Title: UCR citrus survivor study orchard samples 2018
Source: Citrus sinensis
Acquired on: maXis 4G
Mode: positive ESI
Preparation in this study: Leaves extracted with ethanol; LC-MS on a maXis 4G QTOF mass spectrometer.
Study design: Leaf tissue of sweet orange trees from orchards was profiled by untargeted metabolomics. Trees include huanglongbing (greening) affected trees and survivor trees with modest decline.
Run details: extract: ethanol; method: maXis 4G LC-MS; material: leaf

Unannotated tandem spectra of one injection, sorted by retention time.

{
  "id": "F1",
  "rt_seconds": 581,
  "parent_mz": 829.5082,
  "peaks": [[79.056,4],[103.039,4],[197.076,6],[265.977,4],[273.062,4],[321.169,4],[332.099,4],[333.198,4],[355.033,4],[383.218,4],[389.229,6],[437.180,4],[456.222,4],[519.286,6],[520.297,4],[521.302,4],[551.293,5],[552.331,4],[553.260,20],[606.328,5],[613.204,4],[829.509,100]]
}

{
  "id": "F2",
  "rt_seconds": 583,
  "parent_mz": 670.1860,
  "peaks": [[143.068,9],[285.135,9],[345.240,35],[349.143,18],[476.109,18],[488.113,10],[490.132,10],[491.127,18],[515.090,10],[519.158,12],[522.106,11],[522.139,11],[534.128,9],[547.112,9],[548.129,11],[551.149,10],[592.158,48],[593.157,33],[594.153,29],[652.177,100],[653.183,35],[654.169,30]]
}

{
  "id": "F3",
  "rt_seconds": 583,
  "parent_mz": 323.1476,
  "peaks": [[95.089,7],[97.065,8],[97.103,8],[129.125,7],[145.104,6],[153.071,7],[163.041,6],[211.076,14],[217.050,6],[227.103,10],[239.069,21],[255.068,10],[269.080,7],[271.087,9],[281.082,57],[284.033,12],[285.052,7],[285.119,10],[297.111,8],[302.070,7],[303.056,7],[323.148,100]]
}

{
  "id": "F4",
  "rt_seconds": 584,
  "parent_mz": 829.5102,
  "peaks": [[116.076,4],[147.119,4],[164.154,5],[169.062,4],[185.043,5],[194.943,4],[223.045,4],[243.089,4],[313.268,4],[329.124,5],[361.223,4],[369.290,4],[454.181,4],[485.206,5],[519.298,6],[520.311,4],[551.280,5],[552.284,6],[731.443,4],[789.112,4],[827.529,4],[829.508,100]]
}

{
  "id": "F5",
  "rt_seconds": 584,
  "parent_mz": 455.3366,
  "peaks": [[95.083,26],[97.105,43],[123.048,20],[171.060,17],[173.019,38],[199.150,23],[229.091,63],[230.087,26],[237.137,19],[247.211,21],[257.228,19],[333.200,21],[335.046,17],[341.243,27],[356.304,18],[389.387,18],[394.798,18],[403.741,20],[405.003,22],[430.982,26],[453.236,19],[455.339,100]]
}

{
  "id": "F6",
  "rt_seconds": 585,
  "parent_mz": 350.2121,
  "peaks": [[109.102,4],[115.080,5],[117.094,4],[121.101,5],[169.049,4],[177.086,4],[193.082,4],[213.052,3],[225.046,2],[231.139,5],[234.014,8],[249.862,6],[309.227,4],[317.173,4],[323.083,2],[343.654,3],[346.212,2],[350.213,100]]
}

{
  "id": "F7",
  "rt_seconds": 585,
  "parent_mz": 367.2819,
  "peaks": [[97.101,14],[119.087,14],[123.039,48],[137.076,11],[139.043,15],[145.106,17],[185.135,16],[187.995,13],[193.049,15],[231.049,16],[238.113,12],[239.078,16],[266.075,13],[277.135,12],[295.153,17],[303.052,11],[344.176,10],[351.017,11],[356.184,12],[365.151,19],[365.209,12],[367.281,100]]
}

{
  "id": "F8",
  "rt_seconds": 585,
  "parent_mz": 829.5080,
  "peaks": [[111.116,7],[163.151,5],[179.102,7],[243.095,5],[263.063,5],[336.044,5],[355.299,5],[403.065,5],[403.227,5],[441.208,5],[485.378,6],[487.408,5],[519.292,11],[539.097,5],[541.437,5],[550.124,5],[693.429,6],[717.417,9],[813.498,5],[826.465,8],[827.515,5],[829.510,100]]
}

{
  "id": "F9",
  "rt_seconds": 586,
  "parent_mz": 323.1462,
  "peaks": [[163.142,7],[183.048,5],[185.041,7],[187.072,5],[209.080,6],[209.180,5],[211.080,7],[216.966,5],[223.052,7],[227.064,8],[229.046,7],[235.126,9],[240.153,6],[241.054,7],[251.091,6],[251.118,6],[266.089,6],[271.102,11],[281.079,53],[282.082,11],[300.160,6],[323.147,100]]
}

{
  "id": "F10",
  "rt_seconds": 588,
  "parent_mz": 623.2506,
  "peaks": [[123.047,10],[128.070,12],[135.076,12],[169.091,10],[201.106,13],[277.179,10],[295.167,13],[317.063,10],[323.226,11],[370.210,16],[382.911,11],[405.212,17],[463.252,11],[476.209,17],[493.217,11],[533.239,10],[535.227,14],[536.233,17],[537.248,12],[563.239,20],[611.917,12],[623.256,100]]
}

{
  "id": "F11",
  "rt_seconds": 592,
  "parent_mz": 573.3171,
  "peaks": [[81.032,14],[114.017,10],[125.056,33],[145.048,11],[163.145,22],[194.087,12],[203.180,11],[240.128,12],[243.169,32],[251.066,45],[256.070,13],[345.242,100],[346.255,30],[347.257,14],[349.143,70],[350.162,15],[458.697,10],[468.870,10],[542.374,14],[556.401,11],[570.350,15],[571.291,13]]
}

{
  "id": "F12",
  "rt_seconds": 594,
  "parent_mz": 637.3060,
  "peaks": [[83.050,5],[147.117,13],[295.196,12],[313.207,15],[331.213,14],[332.217,8],[337.023,53],[338.029,7],[393.084,43],[394.091,10],[469.118,10],[525.179,19],[526.182,12],[551.443,8],[581.245,71],[582.246,22],[583.252,5],[594.158,5],[634.144,22],[635.148,8],[635.419,5],[637.309,100]]
}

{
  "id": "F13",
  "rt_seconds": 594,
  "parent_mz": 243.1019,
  "peaks": [[115.055,6],[117.071,6],[128.064,6],[131.048,38],[142.076,5],[145.067,6],[159.041,10],[171.047,7],[173.061,19],[175.043,13],[177.055,12],[187.043,8],[189.055,100],[190.056,8],[201.054,16],[203.068,8],[212.083,6],[213.053,18],[214.059,9],[215.068,13],[215.117,8],[243.103,92]]
}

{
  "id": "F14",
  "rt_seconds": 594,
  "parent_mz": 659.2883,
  "peaks": [[123.046,7],[139.887,5],[159.030,4],[243.100,5],[261.158,5],[262.250,4],[294.241,5],[313.132,6],[331.216,5],[333.169,5],[349.227,5],[379.253,4],[391.165,5],[403.188,12],[413.342,8],[413.854,4],[434.309,4],[542.217,5],[656.440,4],[657.272,6],[657.373,9],[659.288,100]]
}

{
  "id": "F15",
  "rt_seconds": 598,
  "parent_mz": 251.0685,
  "peaks": [[85.064,9],[111.045,9],[155.976,14],[167.076,12],[195.062,12],[206.141,9],[209.042,8],[221.027,10],[223.111,8],[226.075,8],[229.089,5],[240.073,16],[251.071,100]]
}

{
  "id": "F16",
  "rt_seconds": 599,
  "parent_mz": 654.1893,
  "peaks": [[464.103,6],[478.120,10],[479.124,15],[481.127,6],[491.094,5],[492.098,12],[493.129,11],[494.104,9],[494.154,54],[495.159,21],[496.151,30],[497.154,6],[506.114,27],[507.114,9],[508.117,9],[521.139,15],[522.141,8],[594.169,100],[595.170,42],[596.168,57],[597.168,22],[654.192,41]]
}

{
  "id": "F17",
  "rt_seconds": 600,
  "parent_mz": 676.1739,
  "peaks": [[159.085,4],[313.209,4],[331.076,5],[349.143,9],[356.997,4],[383.297,5],[419.100,4],[469.205,4],[576.363,4],[585.804,4],[600.153,51],[601.115,5],[601.162,17],[602.157,22],[603.151,6],[616.153,4],[617.149,4],[636.150,4],[644.153,9],[646.134,5],[673.165,4],[676.174,100]]
}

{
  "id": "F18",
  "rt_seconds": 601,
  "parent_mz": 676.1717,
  "peaks": [[85.964,4],[204.092,5],[296.152,4],[335.141,4],[351.185,6],[418.312,5],[494.154,7],[525.195,4],[545.312,7],[595.170,5],[600.072,4],[600.154,95],[601.152,17],[602.154,28],[603.163,20],[616.154,5],[617.150,5],[644.154,19],[645.161,5],[646.146,20],[674.187,6],[676.172,100]]
}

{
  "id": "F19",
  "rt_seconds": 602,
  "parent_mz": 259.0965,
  "peaks": [[161.057,2],[173.063,2],[189.053,8],[201.054,7],[203.034,2],[205.050,8],[206.055,2],[213.053,3],[214.058,3],[217.047,4],[217.089,2],[219.065,2],[226.060,3],[227.072,10],[228.074,4],[229.049,25],[229.085,2],[230.056,4],[231.065,2],[243.066,2],[244.070,4],[259.097,100]]
}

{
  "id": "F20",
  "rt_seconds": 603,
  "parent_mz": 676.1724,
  "peaks": [[158.966,4],[233.150,4],[343.235,6],[346.248,4],[349.148,8],[377.436,4],[423.194,8],[489.259,4],[571.112,6],[574.130,4],[594.173,5],[596.179,4],[600.154,68],[601.164,16],[602.154,22],[603.151,11],[637.752,4],[644.142,15],[646.152,8],[673.170,6],[674.142,5],[676.171,100]]
}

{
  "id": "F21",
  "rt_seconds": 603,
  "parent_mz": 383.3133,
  "peaks": [[82.026,2],[83.088,2],[111.079,1],[133.100,2],[139.073,2],[146.040,1],[174.054,2],[201.053,1],[210.073,1],[211.077,3],[231.086,2],[249.163,3],[257.081,4],[277.148,1],[283.098,2],[313.143,11],[315.172,3],[331.216,2],[339.172,1],[381.186,2],[381.298,2],[383.313,100]]
}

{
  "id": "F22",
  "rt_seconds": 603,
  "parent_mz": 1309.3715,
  "peaks": [[494.153,14],[495.158,8],[496.147,5],[594.171,100],[595.170,41],[596.167,52],[597.173,16],[654.190,92],[655.193,28],[656.188,42],[657.193,14]]
}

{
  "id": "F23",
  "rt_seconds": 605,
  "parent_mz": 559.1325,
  "peaks": [[81.068,6],[169.087,8],[174.976,8],[203.186,6],[223.096,9],[249.140,7],[260.038,6],[295.157,5],[300.057,5],[301.073,6],[359.266,6],[373.012,6],[373.095,8],[378.278,6],[391.067,7],[405.261,6],[465.341,6],[487.970,6],[500.207,6],[517.264,7],[557.433,6],[559.130,100]]
}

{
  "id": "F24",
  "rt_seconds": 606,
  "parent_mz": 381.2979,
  "peaks": [[149.942,6],[155.035,6],[155.108,7],[157.017,6],[184.983,7],[199.023,6],[201.062,10],[215.072,7],[223.101,8],[246.163,7],[251.105,6],[257.084,12],[260.240,6],[266.068,7],[271.094,7],[313.149,34],[317.166,7],[339.180,19],[350.706,7],[355.724,7],[360.253,6],[381.300,100]]
}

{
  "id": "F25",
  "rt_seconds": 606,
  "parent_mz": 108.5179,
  "peaks": [[77.998,58],[86.032,12],[87.005,100],[96.012,33],[96.962,18],[98.014,58],[106.073,27]]
}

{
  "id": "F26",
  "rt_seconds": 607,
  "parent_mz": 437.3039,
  "peaks": [[97.103,10],[116.073,8],[121.063,12],[121.098,7],[149.096,8],[165.127,8],[166.100,8],[177.086,7],[196.067,9],[217.196,10],[220.068,8],[229.086,8],[229.138,9],[275.204,9],[321.204,8],[332.197,7],[339.226,13],[366.180,10],[379.167,7],[435.221,12],[435.322,9],[437.309,100]]
}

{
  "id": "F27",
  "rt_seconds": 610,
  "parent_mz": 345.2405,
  "peaks": [[80.945,16],[81.031,52],[85.065,17],[96.093,18],[125.056,68],[174.895,21],[187.077,21],[190.229,18],[242.117,21],[243.174,100],[244.172,22],[259.100,16],[284.286,18],[303.020,22],[318.959,18],[322.039,17],[324.331,17],[329.094,20],[334.105,16],[343.113,20],[343.189,23],[345.245,73]]
}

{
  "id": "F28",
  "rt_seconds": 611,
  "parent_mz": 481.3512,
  "peaks": [[106.039,3],[111.078,5],[140.963,3],[140.989,3],[189.043,3],[193.087,3],[213.049,4],[245.200,3],[251.069,55],[252.069,20],[269.074,9],[272.066,4],[278.897,3],[295.140,3],[313.995,3],[350.195,3],[379.112,4],[441.238,4],[479.263,6],[479.307,4],[479.352,7],[481.354,100]]
}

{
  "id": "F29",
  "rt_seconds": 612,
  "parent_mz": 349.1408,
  "peaks": [[90.978,8],[93.070,6],[101.057,6],[109.101,8],[117.994,6],[123.081,6],[135.078,7],[149.027,8],[179.141,7],[191.184,10],[202.999,10],[215.070,6],[221.982,6],[250.224,8],[269.084,6],[269.114,7],[274.068,6],[283.092,5],[293.205,7],[306.209,7],[330.148,7],[349.146,100]]
}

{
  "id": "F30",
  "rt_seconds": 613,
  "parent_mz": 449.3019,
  "peaks": [[80.974,12],[90.977,13],[98.988,12],[112.942,14],[149.132,19],[155.010,27],[183.041,100],[184.050,11],[187.143,11],[200.046,10],[211.094,11],[272.090,11],[286.091,10],[306.979,11],[313.169,11],[330.127,14],[381.300,33],[395.332,11],[413.340,15],[427.210,20],[429.354,16],[447.339,28]]
}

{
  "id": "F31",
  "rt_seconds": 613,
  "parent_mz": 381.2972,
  "peaks": [[112.029,3],[155.050,3],[165.079,3],[179.095,3],[215.156,4],[219.178,3],[221.032,3],[243.057,3],[247.147,4],[256.109,3],[257.077,6],[259.176,4],[266.069,7],[313.142,27],[314.147,3],[331.013,4],[339.180,4],[364.254,3],[372.135,3],[379.183,3],[379.306,3],[381.300,100]]
}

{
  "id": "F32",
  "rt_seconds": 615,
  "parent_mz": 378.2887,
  "peaks": [[81.069,7],[85.100,8],[109.099,4],[112.028,6],[121.033,5],[131.003,5],[132.005,3],[149.012,6],[174.956,3],[215.034,3],[245.164,7],[257.060,3],[267.265,4],[313.145,11],[323.222,6],[324.219,4],[341.238,15],[341.302,3],[342.307,3],[359.246,11],[376.330,3],[378.291,100]]
}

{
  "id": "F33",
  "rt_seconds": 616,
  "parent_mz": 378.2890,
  "peaks": [[112.025,4],[112.992,4],[131.001,13],[149.013,4],[167.020,4],[200.045,3],[209.100,3],[223.050,8],[245.158,4],[254.162,2],[257.093,4],[259.093,5],[267.271,4],[313.147,8],[323.225,5],[334.163,3],[341.237,5],[341.306,7],[359.248,5],[365.341,3],[370.010,2],[378.289,100]]
}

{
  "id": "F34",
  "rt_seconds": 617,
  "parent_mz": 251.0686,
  "peaks": [[82.025,16],[93.073,11],[137.132,11],[144.064,16],[157.051,17],[161.970,11],[166.984,5],[168.980,16],[175.108,16],[187.985,18],[189.177,18],[193.080,10],[209.936,17],[249.177,13],[249.229,18],[249.252,9],[251.072,100]]
}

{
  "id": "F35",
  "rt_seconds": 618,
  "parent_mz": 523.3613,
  "peaks": [[90.977,8],[95.091,15],[101.058,9],[139.076,9],[180.111,9],[205.039,9],[213.055,8],[229.086,10],[236.100,9],[245.136,15],[265.088,11],[281.084,11],[299.096,9],[300.030,8],[313.268,13],[419.287,9],[422.466,10],[481.355,15],[481.382,12],[520.431,9],[521.345,18],[523.365,100]]
}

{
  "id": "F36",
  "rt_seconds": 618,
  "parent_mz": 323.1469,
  "peaks": [[116.076,10],[161.019,12],[164.154,14],[173.137,12],[177.024,13],[181.045,10],[203.106,13],[211.077,10],[217.064,10],[225.096,10],[237.969,9],[241.049,25],[243.137,10],[259.092,10],[271.099,8],[279.908,11],[281.079,41],[289.148,12],[290.981,14],[299.079,12],[303.120,9],[323.147,100]]
}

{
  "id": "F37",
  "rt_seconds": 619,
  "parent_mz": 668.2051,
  "peaks": [[345.243,8],[465.100,8],[481.126,9],[492.099,19],[493.103,8],[494.106,16],[494.153,50],[495.153,12],[496.149,16],[497.149,6],[506.116,19],[507.125,10],[508.113,12],[521.139,8],[522.140,11],[523.145,7],[537.173,7],[594.169,100],[595.173,43],[596.164,52],[597.173,16],[668.204,37]]
}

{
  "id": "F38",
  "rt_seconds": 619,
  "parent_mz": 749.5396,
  "peaks": [[95.085,4],[109.099,3],[148.997,7],[167.009,3],[260.205,3],[314.277,3],[323.134,2],[333.248,4],[352.190,2],[442.717,2],[481.125,3],[589.480,7],[590.486,3],[619.467,3],[679.484,2],[694.201,3],[745.491,6],[745.966,2],[746.482,14],[747.492,15],[747.998,2],[749.535,100]]
}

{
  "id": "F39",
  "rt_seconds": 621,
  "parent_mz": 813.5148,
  "peaks": [[109.099,4],[139.013,4],[184.076,4],[193.160,4],[197.076,5],[270.124,4],[292.158,4],[315.114,4],[385.171,5],[395.153,4],[442.903,4],[475.122,4],[496.375,4],[519.287,17],[520.290,6],[535.284,10],[536.298,5],[545.317,4],[566.812,4],[669.187,4],[811.512,6],[813.518,100]]
}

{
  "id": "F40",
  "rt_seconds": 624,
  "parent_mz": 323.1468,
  "peaks": [[123.079,6],[128.060,5],[145.978,5],[156.137,6],[183.102,5],[185.055,6],[187.861,6],[189.053,5],[201.050,5],[205.044,7],[223.090,6],[229.046,5],[237.091,5],[239.985,6],[265.134,9],[278.698,8],[281.076,41],[282.086,14],[299.093,16],[321.120,6],[321.207,7],[323.150,100]]
}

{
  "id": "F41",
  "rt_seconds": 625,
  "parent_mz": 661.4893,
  "peaks": [[165.049,10],[183.030,8],[195.079,7],[219.172,7],[229.084,8],[241.036,8],[264.271,10],[277.149,9],[324.102,10],[343.144,10],[345.252,9],[391.201,9],[432.317,12],[434.026,8],[484.403,8],[516.491,10],[519.160,11],[539.352,9],[658.440,8],[659.441,18],[659.481,16],[661.486,100]]
}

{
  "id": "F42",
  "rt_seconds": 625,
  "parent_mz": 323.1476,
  "peaks": [[115.053,9],[161.024,9],[183.076,7],[203.078,8],[211.070,22],[217.046,14],[229.089,7],[239.064,10],[240.961,9],[243.054,7],[251.050,10],[255.070,14],[255.146,11],[263.125,8],[271.089,15],[281.078,27],[282.084,16],[285.295,9],[293.206,9],[303.133,8],[321.168,8],[323.149,100]]
}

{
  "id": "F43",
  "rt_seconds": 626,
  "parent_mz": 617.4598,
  "peaks": [[124.119,1],[127.110,1],[163.151,2],[181.093,1],[233.108,2],[257.083,1],[260.108,1],[291.192,2],[293.689,2],[304.015,1],[334.120,1],[337.283,2],[338.234,1],[349.055,1],[353.710,2],[375.204,2],[399.302,1],[404.185,2],[525.218,2],[558.864,1],[585.431,2],[617.460,100]]
}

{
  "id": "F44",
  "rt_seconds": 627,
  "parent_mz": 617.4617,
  "peaks": [[104.108,11],[121.061,10],[144.099,11],[145.101,15],[161.135,11],[241.193,11],[255.897,11],[269.133,12],[331.147,15],[353.123,11],[389.292,13],[392.273,17],[397.126,13],[413.136,13],[428.668,11],[436.248,10],[469.352,11],[502.200,10],[508.674,10],[542.897,11],[615.313,21],[617.459,100]]
}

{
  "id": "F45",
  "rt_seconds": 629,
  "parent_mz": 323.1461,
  "peaks": [[95.047,8],[169.046,7],[198.109,11],[203.034,7],[210.065,10],[217.050,13],[222.073,9],[223.088,9],[241.047,9],[241.094,9],[259.104,9],[261.893,8],[263.003,8],[271.105,8],[281.079,35],[285.115,9],[299.085,10],[299.113,8],[299.714,10],[308.204,10],[321.124,9],[323.147,100]]
}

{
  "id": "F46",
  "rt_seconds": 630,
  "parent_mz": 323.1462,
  "peaks": [[123.045,8],[128.058,9],[157.067,9],[163.152,8],[185.059,16],[193.081,16],[199.075,8],[200.071,10],[213.055,16],[228.072,11],[229.047,9],[236.082,12],[239.069,10],[242.121,10],[255.061,14],[261.176,9],[281.081,29],[284.987,10],[294.076,9],[297.117,38],[299.095,17],[323.147,100]]
}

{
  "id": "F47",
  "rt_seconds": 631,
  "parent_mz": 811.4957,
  "peaks": [[80.948,4],[83.085,5],[117.059,4],[197.114,4],[219.172,5],[236.146,4],[291.199,7],[315.192,7],[315.224,6],[324.709,4],[350.157,4],[403.984,4],[481.247,4],[514.203,4],[519.293,5],[520.294,7],[533.274,10],[549.093,5],[551.073,4],[609.396,5],[807.400,5],[811.504,100]]
}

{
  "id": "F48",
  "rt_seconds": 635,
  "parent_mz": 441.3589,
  "peaks": [[82.071,7],[115.076,5],[129.053,6],[129.089,6],[147.119,8],[157.091,6],[159.079,6],[179.067,6],[195.100,8],[197.076,7],[203.180,11],[205.182,6],[217.205,7],[284.241,7],[293.134,7],[310.132,6],[331.395,6],[379.203,6],[383.357,7],[439.249,88],[439.352,15],[441.362,100]]
}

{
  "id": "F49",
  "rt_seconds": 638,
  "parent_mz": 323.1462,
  "peaks": [[119.047,6],[125.025,6],[131.088,7],[177.051,5],[186.078,7],[209.086,7],[211.150,5],[226.100,5],[243.062,8],[255.067,11],[263.061,6],[266.841,6],[281.082,12],[282.046,5],[282.079,12],[290.116,6],[290.193,20],[297.114,7],[299.088,7],[302.044,5],[311.126,6],[323.148,100]]
}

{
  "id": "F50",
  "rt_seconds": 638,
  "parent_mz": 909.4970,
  "peaks": [[95.052,10],[167.068,11],[169.051,13],[203.071,10],[241.206,10],[244.114,10],[253.076,12],[325.072,15],[327.124,100],[328.122,16],[341.135,37],[367.118,13],[425.344,11],[466.381,10],[467.350,23],[593.417,48],[594.424,30],[621.417,79],[622.161,9],[622.429,20],[767.453,10],[905.669,9]]
}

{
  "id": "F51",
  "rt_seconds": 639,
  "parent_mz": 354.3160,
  "peaks": [[82.064,23],[85.015,34],[85.102,34],[93.072,21],[113.078,22],[117.077,33],[133.083,21],[159.996,23],[179.100,23],[181.088,20],[187.147,28],[218.870,28],[219.098,20],[236.069,32],[260.092,23],[320.348,25],[331.304,100],[332.302,30],[349.309,21],[351.224,21],[352.254,22],[354.315,68]]
}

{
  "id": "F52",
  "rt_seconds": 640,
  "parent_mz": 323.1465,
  "peaks": [[147.122,10],[179.145,10],[183.063,10],[201.059,10],[208.058,9],[213.055,9],[215.143,10],[216.127,14],[233.841,9],[239.055,20],[258.174,10],[261.178,8],[271.109,9],[275.132,10],[279.198,11],[281.075,54],[288.195,11],[290.196,10],[290.694,11],[297.119,24],[321.240,13],[323.146,100]]
}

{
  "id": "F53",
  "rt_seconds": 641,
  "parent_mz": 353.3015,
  "peaks": [[75.027,6],[113.080,12],[121.094,6],[123.082,8],[131.090,6],[132.093,9],[141.981,6],[147.042,7],[150.092,6],[161.967,8],[195.098,6],[204.035,7],[256.080,6],[274.073,9],[277.974,6],[281.107,8],[308.178,7],[331.305,11],[332.307,12],[349.328,10],[351.172,14],[353.304,100]]
}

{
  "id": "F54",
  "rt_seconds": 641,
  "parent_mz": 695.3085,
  "peaks": [[175.996,20],[235.140,30],[243.210,20],[251.072,45],[274.093,22],[375.131,27],[405.220,27],[433.172,23],[439.250,30],[453.226,20],[465.194,28],[489.411,19],[507.245,35],[573.483,100],[579.248,35],[580.292,19],[589.239,22],[608.299,73],[609.312,59],[635.289,22],[651.279,30],[695.306,65]]
}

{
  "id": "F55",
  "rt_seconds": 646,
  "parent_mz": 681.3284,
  "peaks": [[197.084,23],[209.077,14],[243.213,17],[295.289,15],[308.193,14],[414.180,22],[426.066,17],[459.227,38],[464.143,15],[489.122,14],[489.227,17],[573.241,19],[575.266,75],[576.263,22],[603.245,14],[633.276,28],[635.219,15],[635.289,100],[636.290,39],[679.319,22],[679.436,18],[679.486,23]]
}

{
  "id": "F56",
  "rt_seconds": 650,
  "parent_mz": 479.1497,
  "peaks": [[109.065,13],[213.053,9],[215.065,11],[220.129,13],[229.089,9],[251.067,100],[269.081,18],[275.083,12],[283.268,12],[351.197,10],[410.221,12],[414.347,12],[417.009,15],[418.338,11],[439.317,32],[458.427,10],[461.333,11],[463.287,12],[476.488,11],[477.316,10],[477.357,11],[477.395,23]]
}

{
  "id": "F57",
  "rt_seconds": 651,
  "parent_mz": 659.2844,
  "peaks": [[157.090,7],[210.089,6],[227.128,7],[229.085,6],[262.207,6],[291.165,7],[351.184,6],[383.222,8],[393.031,6],[401.217,6],[409.251,7],[435.300,6],[475.261,7],[540.215,9],[581.771,8],[599.247,9],[627.255,13],[628.258,8],[639.438,6],[651.608,6],[656.274,6],[659.286,100]]
}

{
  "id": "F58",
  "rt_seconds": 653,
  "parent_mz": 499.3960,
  "peaks": [[137.059,5],[165.056,3],[198.047,3],[229.086,4],[237.112,6],[238.104,3],[241.106,3],[252.883,3],[292.192,4],[292.224,4],[309.251,3],[329.152,6],[330.246,5],[365.183,4],[382.327,3],[461.988,3],[479.362,3],[497.230,10],[497.279,4],[497.317,5],[497.350,5],[499.397,100]]
}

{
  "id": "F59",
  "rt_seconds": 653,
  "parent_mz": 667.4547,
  "peaks": [[109.100,5],[111.004,7],[121.103,5],[123.041,10],[229.082,6],[287.136,5],[293.167,6],[317.205,7],[333.202,29],[334.213,5],[346.238,5],[353.225,10],[389.236,8],[409.256,11],[599.436,5],[624.558,5],[664.430,5],[664.481,5],[665.330,15],[665.392,7],[665.499,100],[667.460,100]]
}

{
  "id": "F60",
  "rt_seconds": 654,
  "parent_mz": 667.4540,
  "peaks": [[93.071,6],[95.086,4],[163.076,6],[251.070,6],[277.140,6],[279.102,5],[307.157,5],[317.206,20],[333.202,9],[335.220,6],[335.251,6],[345.249,8],[367.218,5],[367.266,5],[373.231,12],[389.218,6],[411.108,5],[664.355,6],[664.481,19],[665.338,14],[665.494,62],[667.454,100]]
}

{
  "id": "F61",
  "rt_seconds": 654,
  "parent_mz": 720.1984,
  "peaks": [[93.069,7],[111.079,5],[121.063,7],[121.103,13],[123.040,6],[135.115,7],[209.083,6],[335.258,6],[337.272,13],[544.084,5],[545.092,5],[597.490,100],[598.498,31],[599.505,14],[660.175,7],[679.309,5],[680.210,9],[688.169,9],[690.169,6],[717.554,8],[718.535,6],[720.200,77]]
}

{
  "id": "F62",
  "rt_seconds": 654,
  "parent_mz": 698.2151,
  "peaks": [[491.127,20],[492.126,17],[520.127,40],[522.131,13],[534.147,42],[535.138,19],[536.146,25],[537.138,18],[547.151,13],[564.156,17],[565.150,15],[573.488,56],[574.495,14],[610.199,19],[620.179,52],[621.188,26],[622.189,49],[680.202,100],[681.206,50],[682.209,46],[683.203,21],[698.207,14]]
}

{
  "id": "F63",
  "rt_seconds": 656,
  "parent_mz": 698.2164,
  "peaks": [[183.041,24],[260.239,13],[313.275,22],[490.104,16],[507.113,14],[508.125,13],[519.125,15],[520.169,15],[521.132,16],[534.148,35],[535.150,20],[566.155,13],[573.484,100],[574.496,54],[575.491,24],[620.184,49],[621.200,20],[622.180,24],[623.279,16],[680.210,78],[681.206,46],[682.203,33]]
}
